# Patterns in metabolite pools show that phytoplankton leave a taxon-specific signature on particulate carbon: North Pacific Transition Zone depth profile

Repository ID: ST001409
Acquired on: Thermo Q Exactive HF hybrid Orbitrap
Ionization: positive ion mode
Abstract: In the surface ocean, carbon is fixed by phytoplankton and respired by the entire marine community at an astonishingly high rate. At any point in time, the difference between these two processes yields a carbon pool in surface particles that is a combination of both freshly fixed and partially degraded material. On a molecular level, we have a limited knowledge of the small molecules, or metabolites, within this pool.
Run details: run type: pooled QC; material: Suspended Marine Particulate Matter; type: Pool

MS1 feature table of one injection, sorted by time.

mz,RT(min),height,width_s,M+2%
274.274,7.92,3.7e4,16,-
193.002,7.92,3.5e4,21,-
95.086,7.92,3.4e4,26,-
165.062,7.93,1.5e5,87,-
295.117,7.93,9.2e4,52,-
153.102,7.93,6.1e4,123,-
93.058,7.93,4.8e4,14,-
174.124,7.93,3.9e4,16,-
230.150,7.93,3.8e4,9,-
244.118,7.93,3.8e4,26,-
196.144,7.93,3.3e4,9,-
446.153,7.95,4.9e4,24,-
179.118,7.95,3.5e4,7,-
125.045,7.95,3.0e4,16,-
94.546,7.96,1.5e5,15,-
201.025,7.96,5.9e4,13,-
339.608,7.96,5.5e4,19,-
284.295,7.96,3.1e4,8,-
256.165,7.98,4.3e4,89,-
156.138,7.98,3.4e4,18,-
445.151,8.00,8.6e4,11,-
243.593,8.00,6.3e4,29,-
177.113,8.00,5.3e4,94,-
256.300,8.00,4.7e4,61,-
115.059,8.00,4.1e4,15,-
243.134,8.00,3.8e4,12,-
197.008,8.00,3.7e4,32,-
92.071,8.00,3.5e4,5,-
193.144,8.00,3.3e4,17,-
99.092,8.00,3.2e4,5,-
223.895,8.00,3.1e4,5,-
82.066,8.01,3.1e4,8,-
232.138,8.01,3.0e4,7,-
64.065,8.01,2.9e4,8,-
163.075,8.03,4.7e4,95,-
154.086,8.03,4.4e4,56,-
142.123,8.03,4.0e4,84,-
100.059,8.03,3.4e4,43,-
188.037,8.04,6.1e4,11,-
215.103,8.04,5.1e4,37,-
141.102,8.04,5.0e4,38,-
435.167,8.04,5.0e4,21,-
313.000,8.04,4.9e4,33,-
199.042,8.04,4.5e4,12,-
196.144,8.04,3.5e4,8,-
257.186,8.06,7.6e4,23,-
294.097,8.06,4.9e4,40,-
323.174,8.06,4.0e4,8,-
411.989,8.06,3.3e4,12,-
187.999,8.06,3.0e4,9,-
127.050,8.07,1.0e5,46,-
455.180,8.07,5.5e4,11,-
153.066,8.07,5.2e4,57,-
216.124,8.07,4.5e4,77,-
349.150,8.07,4.2e4,8,-
115.095,8.07,4.0e4,18,-
135.102,8.07,3.6e4,15,-
122.006,8.09,6.9e4,42,-
245.150,8.09,3.8e4,15,-
189.002,8.09,3.6e4,5,-
105.954,8.10,1.0e5,50,-
333.169,8.12,1.2e5,11,-
140.038,8.12,1.1e5,37,-
170.092,8.12,8.1e4,14,-
370.233,8.12,5.8e4,69,-
159.076,8.12,5.4e4,33,-
182.032,8.12,4.8e4,35,-
138.027,8.12,3.7e4,20,-
163.087,8.12,3.7e4,31,-
416.987,8.12,3.6e4,15,-
219.124,8.12,3.5e4,15,-
332.186,8.12,3.2e4,18,-
285.181,8.12,2.8e4,8,-
105.034,8.12,2.8e4,6,-
149.100,8.13,1.0e5,20,-
428.275,8.13,4.5e4,17,-
183.073,8.13,4.5e4,52,-
163.133,8.13,4.3e4,35,-
102.075,8.13,3.0e4,5,-
127.062,8.15,1.3e5,99,-
87.092,8.15,1.3e5,4,-
301.139,8.15,7.9e4,18,-
132.077,8.15,5.0e4,57,-
99.092,8.15,4.8e4,95,-
152.118,8.15,4.0e4,14,-
165.077,8.15,3.6e4,41,-
160.108,8.15,3.5e4,20,-
104.107,8.16,4.2e4,93,-
115.087,8.16,3.8e4,17,-
173.092,8.16,3.5e4,7,-
82.066,8.16,3.4e4,17,-
396.169,8.16,3.3e4,11,-
269.035,8.16,3.2e4,13,-
105.074,8.18,1.0e5,66,-
84.058,8.18,7.8e4,97,-
165.102,8.18,7.6e4,104,-
204.087,8.18,4.7e4,23,-
136.022,8.18,4.7e4,108,-
130.061,8.18,3.9e4,14,-
177.077,8.18,3.5e4,10,-
179.126,8.18,3.3e4,11,-
210.076,8.18,3.1e4,10,-
162.103,8.19,6.2e4,43,-
121.040,8.19,4.6e4,11,-
226.180,8.19,3.5e4,22,-
92.071,8.19,3.1e4,14,-
167.118,8.19,3.1e4,9,-
326.925,8.19,3.0e4,9,-
277.199,8.21,5.5e4,24,-
150.112,8.21,4.8e4,102,-
122.097,8.21,4.4e4,77,-
439.211,8.21,4.0e4,32,-
97.065,8.21,3.3e4,20,-
176.118,8.21,3.2e4,18,-
126.041,8.21,3.0e4,24,-
103.087,8.22,1.3e5,89,-
354.940,8.22,1.2e5,15,-
100.040,8.22,9.1e4,21,-
141.066,8.22,8.4e4,62,-
285.030,8.22,7.9e4,53,-
356.938,8.22,6.3e4,17,-
191.093,8.22,6.3e4,89,-
178.107,8.22,6.1e4,19,-
130.050,8.22,4.8e4,32,-
93.045,8.22,4.3e4,43,-
148.039,8.22,4.2e4,76,-
241.004,8.22,4.0e4,53,-
309.041,8.22,3.6e4,20,-
218.129,8.22,3.3e4,11,-
122.060,8.22,3.3e4,37,-
174.112,8.24,1.2e5,28,-
180.088,8.24,7.5e4,12,-
353.207,8.24,7.1e4,105,-
240.142,8.24,5.8e4,69,-
117.102,8.24,3.5e4,46,-
115.059,8.24,3.4e4,13,-
336.326,8.24,3.4e4,27,-
126.086,8.24,3.2e4,20,-
126.111,8.24,3.0e4,6,-
211.144,8.25,4.8e4,21,-
60.056,8.27,3.7e4,91,-
137.107,8.28,4.3e4,133,-
107.049,8.28,3.9e4,112,-
196.144,8.28,3.1e4,8,-
94.546,8.30,1.6e5,18,-
185.092,8.30,9.0e4,16,-
95.086,8.30,3.4e4,18,-
182.129,8.30,3.3e4,5,-
261.160,8.30,3.2e4,14,-
615.261,8.30,3.0e4,13,-
279.019,8.30,2.9e4,6,-
200.128,8.31,4.5e4,35,-
192.113,8.31,4.5e4,69,-
192.138,8.33,3.5e4,7,-
182.117,8.33,3.1e4,6,-
170.117,8.34,1.7e5,19,-
209.084,8.34,8.7e4,14,-
198.112,8.34,5.5e4,22,-
256.263,8.34,3.9e4,12,-
284.294,8.34,3.9e4,13,-
164.093,8.34,3.5e4,21,-
182.032,8.34,2.9e4,5,-
146.092,8.36,3.8e4,66,-
96.081,8.37,4.0e4,79,-
209.092,8.39,6.9e4,39,-
102.067,8.40,1.7e5,161,-
153.041,8.40,5.3e4,12,-
302.138,8.40,3.8e4,46,-
244.988,8.40,3.3e4,18,-
106.053,8.40,3.0e4,6,-
145.049,8.42,1.3e5,12,-
153.054,8.42,8.3e4,14,-
228.080,8.42,7.1e4,15,-
135.030,8.42,6.0e4,15,-
174.039,8.42,5.3e4,11,-
221.084,8.42,5.3e4,13,-
288.290,8.42,4.9e4,150,-
138.091,8.43,3.3e4,20,-
126.111,8.43,3.1e4,9,-
281.149,8.43,3.0e4,5,-
198.079,8.45,4.5e4,10,-
216.085,8.45,3.0e4,11,-
122.060,8.45,2.9e4,7,-
80.132,8.46,1.1e5,26,-
510.789,8.46,3.4e4,21,-
141.031,8.48,1.7e5,23,-
607.742,8.48,9.1e4,23,-
509.894,8.48,5.7e4,43,-
211.144,8.48,3.8e4,35,-
196.097,8.48,3.3e4,9,-
601.748,8.48,3.2e4,15,-
609.739,8.48,2.9e4,22,-
146.117,8.49,1.6e5,16,-
603.746,8.49,8.3e4,22,-
227.487,8.49,3.9e4,26,-
125.130,8.49,3.6e4,20,-
120.066,8.51,5.2e4,24,-
410.943,8.51,4.3e4,43,-
299.884,8.51,4.0e4,25,-
61.011,8.51,3.6e4,7,-
